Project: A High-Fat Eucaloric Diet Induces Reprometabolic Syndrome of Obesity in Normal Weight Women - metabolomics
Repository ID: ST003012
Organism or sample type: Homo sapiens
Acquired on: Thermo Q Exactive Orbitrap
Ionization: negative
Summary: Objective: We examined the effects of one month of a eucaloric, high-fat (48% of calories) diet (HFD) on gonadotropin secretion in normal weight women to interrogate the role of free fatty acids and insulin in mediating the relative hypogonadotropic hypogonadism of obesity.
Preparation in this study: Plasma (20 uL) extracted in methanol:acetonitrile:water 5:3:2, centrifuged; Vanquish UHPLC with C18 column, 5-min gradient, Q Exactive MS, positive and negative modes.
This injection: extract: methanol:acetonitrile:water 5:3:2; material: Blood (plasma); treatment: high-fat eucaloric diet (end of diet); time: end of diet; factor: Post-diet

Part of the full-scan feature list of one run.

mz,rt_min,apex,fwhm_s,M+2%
432.179,2.05,4.5e4,3,-
256.847,2.05,4.5e4,7,-
168.989,2.05,4.2e4,4,-
624.353,2.06,1.2e5,12,-
504.110,2.06,7.9e4,7,-
142.019,2.06,4.8e4,8,-
195.102,2.06,4.1e4,10,-
359.120,2.06,4.0e4,4,-
156.990,2.06,3.7e4,4,-
213.149,2.06,2.1e5,11,-
538.316,2.06,8.8e4,7,-
425.132,2.06,7.6e4,13,-
237.150,2.06,5.9e4,2,-
505.106,2.06,4.3e4,6,-
564.331,2.07,2.8e5,9,-
612.332,2.07,1.4e5,6,-
437.291,2.07,1.4e5,2,-
501.111,2.07,1.3e5,10,-
358.124,2.07,9.2e4,7,-
87.839,2.07,7.2e4,9,-
447.276,2.07,6.0e4,3,-
595.495,2.07,4.9e4,10,-
433.238,2.07,4.0e4,2,-
319.195,2.07,3.5e4,6,-
215.165,2.08,3.3e5,7,-
285.066,2.08,1.4e5,2,-
224.027,2.08,8.2e4,3,-
286.203,2.08,5.3e4,2,-
316.948,2.08,3.5e4,3,-
191.107,2.08,1.1e5,10,-
225.025,2.08,5.2e4,2,-
169.051,2.08,5.0e4,5,-
299.187,2.09,5.6e4,3,-
196.062,2.09,4.3e4,5,-
135.019,2.09,4.3e4,2,-
419.152,2.09,3.6e5,11,36
421.263,2.09,1.8e5,19,-
359.263,2.09,1.4e5,8,-
578.347,2.09,1.1e5,11,-
422.257,2.09,9.0e4,7,-
565.335,2.09,8.5e4,9,-
155.107,2.09,7.2e4,8,-
291.160,2.09,6.1e4,4,-
164.950,2.09,5.4e4,2,-
389.238,2.09,4.4e4,8,-
395.239,2.09,3.1e4,3,-
695.467,2.10,2.9e5,13,-
162.953,2.10,2.7e5,2,-
803.565,2.10,2.1e5,17,-
406.272,2.10,1.7e5,9,-
721.483,2.10,1.7e5,13,-
357.247,2.10,1.0e5,17,-
444.198,2.10,9.9e4,10,-
365.183,2.10,9.8e4,8,-
371.139,2.10,7.8e4,8,-
436.283,2.10,4.9e4,3,-
319.177,2.10,4.8e4,6,-
261.150,2.10,3.7e4,2,-
271.192,2.10,1.3e5,3,-
385.171,2.10,7.1e4,10,-
391.234,2.10,5.8e4,11,-
101.034,2.10,4.4e4,7,-
408.287,2.10,3.9e4,2,-
497.168,2.11,7.9e4,8,-
367.199,2.11,5.1e4,6,-
295.192,2.11,4.1e4,3,-
282.208,2.12,2.9e5,4,-
219.102,2.12,7.8e4,2,-
207.139,2.12,6.8e4,3,-
826.561,2.12,6.5e4,19,-
157.900,2.12,4.7e4,6,-
361.279,2.12,4.4e4,4,-
789.529,2.13,2.3e5,17,-
419.284,2.13,1.8e5,9,-
417.268,2.13,1.4e5,13,-
838.540,2.13,9.1e4,16,-
469.193,2.13,6.1e4,10,-
443.196,2.13,3.6e5,10,-
193.123,2.13,2.8e5,3,-
448.175,2.13,1.4e5,2,-
239.165,2.13,1.1e5,4,-
371.067,2.13,7.3e4,2,-
469.266,2.13,6.0e4,5,-
357.229,2.13,5.5e4,6,-
333.210,2.13,5.0e4,5,-
233.155,2.13,4.8e4,9,-
414.169,2.13,4.7e4,3,-
284.195,2.13,4.7e4,2,-
132.019,2.13,4.0e4,2,-
213.186,2.13,3.8e4,5,-
451.292,2.13,3.5e4,3,-
243.197,2.14,1.9e5,2,-
247.134,2.14,1.1e5,3,-
353.184,2.14,8.0e4,10,-
359.245,2.14,4.8e4,9,-
373.278,2.14,3.1e4,3,-
468.192,2.14,2.0e5,9,-
119.034,2.14,1.9e5,17,-
748.529,2.14,1.9e5,17,-
205.123,2.14,1.9e5,2,-
211.134,2.14,1.7e5,3,-
407.283,2.14,1.6e5,28,-
473.219,2.14,1.5e5,4,-
433.152,2.14,1.4e5,8,-
277.145,2.14,1.3e5,3,-
828.577,2.14,1.1e5,16,-
750.545,2.14,8.8e4,17,-
724.529,2.14,8.4e4,38,-
804.569,2.14,6.3e4,16,-
506.137,2.14,6.2e4,9,-
435.278,2.14,4.7e4,9,-
85.173,2.14,4.2e4,3,-
287.080,2.14,4.0e4,2,-
295.228,2.14,3.9e4,4,-
437.291,2.15,1.3e5,2,-
816.579,2.15,9.9e4,13,-
481.267,2.15,5.4e4,3,-
740.525,2.15,4.4e4,7,-
309.208,2.16,1.5e5,4,-
297.207,2.16,6.2e4,10,-
253.217,2.16,4.7e4,8,-
197.191,2.16,4.6e4,4,-
810.508,2.16,4.3e4,4,-
285.207,2.17,1.8e5,4,-
371.244,2.17,1.0e5,3,-
839.543,2.17,4.7e4,8,-
155.045,2.18,5.9e4,5,-
143.045,2.18,5.0e4,2,-
103.039,2.18,4.4e4,3,-
100.998,2.18,1.1e5,2,-
339.236,2.18,1.0e5,25,-
115.014,2.18,9.8e4,2,-
858.528,2.18,9.1e4,15,-
249.149,2.18,5.4e4,7,-
93.027,2.18,5.4e4,2,-
101.034,2.18,5.2e4,3,-
898.561,2.18,5.2e4,4,-
229.181,2.19,3.1e5,6,-
91.021,2.19,2.5e5,1,-
503.163,2.19,2.3e5,9,-
431.177,2.19,1.7e5,3,-
467.251,2.19,1.3e5,10,-
87.839,2.19,1.3e5,8,-
749.533,2.19,8.7e4,16,-
225.149,2.19,8.2e4,2,-
448.168,2.19,7.7e4,3,-
377.255,2.19,6.8e4,16,-
241.217,2.19,5.6e4,13,-
817.582,2.19,5.4e4,10,-
698.514,2.19,4.1e4,5,-
315.075,2.20,2.8e5,2,-
359.085,2.20,1.2e5,2,-
297.048,2.20,1.2e5,2,-
253.181,2.20,1.1e5,3,-
257.212,2.21,8.1e4,4,-
195.138,2.21,3.0e5,2,-
255.197,2.21,1.6e5,10,-
405.305,2.21,1.2e5,15,-
426.188,2.21,1.2e5,16,-
521.390,2.21,1.0e5,11,-
340.250,2.21,8.9e4,2,-
149.054,2.21,7.0e4,4,-
194.905,2.21,6.6e4,3,-
359.244,2.21,6.0e4,4,-
253.217,2.21,5.3e4,3,-
257.176,2.22,2.1e5,2,-
158.035,2.22,7.7e4,8,-
112.039,2.22,6.2e4,20,-
353.209,2.23,1.3e5,15,-
87.839,2.23,1.3e5,3,-
437.292,2.23,1.1e5,2,-
299.223,2.23,8.2e4,3,-
315.254,2.23,8.0e4,4,-
84.725,2.23,7.1e4,25,-
241.181,2.24,2.4e5,9,-
403.289,2.24,2.2e5,18,-
453.323,2.24,1.2e5,2,-
793.551,2.24,1.0e5,27,-
451.292,2.24,5.5e4,6,-
239.126,2.25,8.2e4,2,-
698.514,2.25,4.3e4,2,-
449.295,2.25,8.9e4,15,-
392.293,2.25,7.8e4,15,-
253.084,2.25,7.6e4,5,-
231.089,2.25,7.4e4,3,-
446.242,2.25,6.7e4,2,-
453.238,2.25,5.2e4,5,-
237.150,2.26,1.2e5,2,-
425.240,2.26,6.3e4,6,-
112.050,2.27,3.1e5,13,-
124.014,2.27,2.0e5,1,-
126.066,2.27,9.7e4,20,-
220.084,2.27,9.3e4,8,-
319.143,2.27,9.2e4,4,-
185.046,2.27,9.2e4,12,-
124.058,2.27,8.6e4,3,-
258.100,2.27,8.0e4,8,-
136.087,2.27,7.9e4,3,-
244.120,2.27,7.9e4,6,-
245.116,2.27,7.8e4,3,-
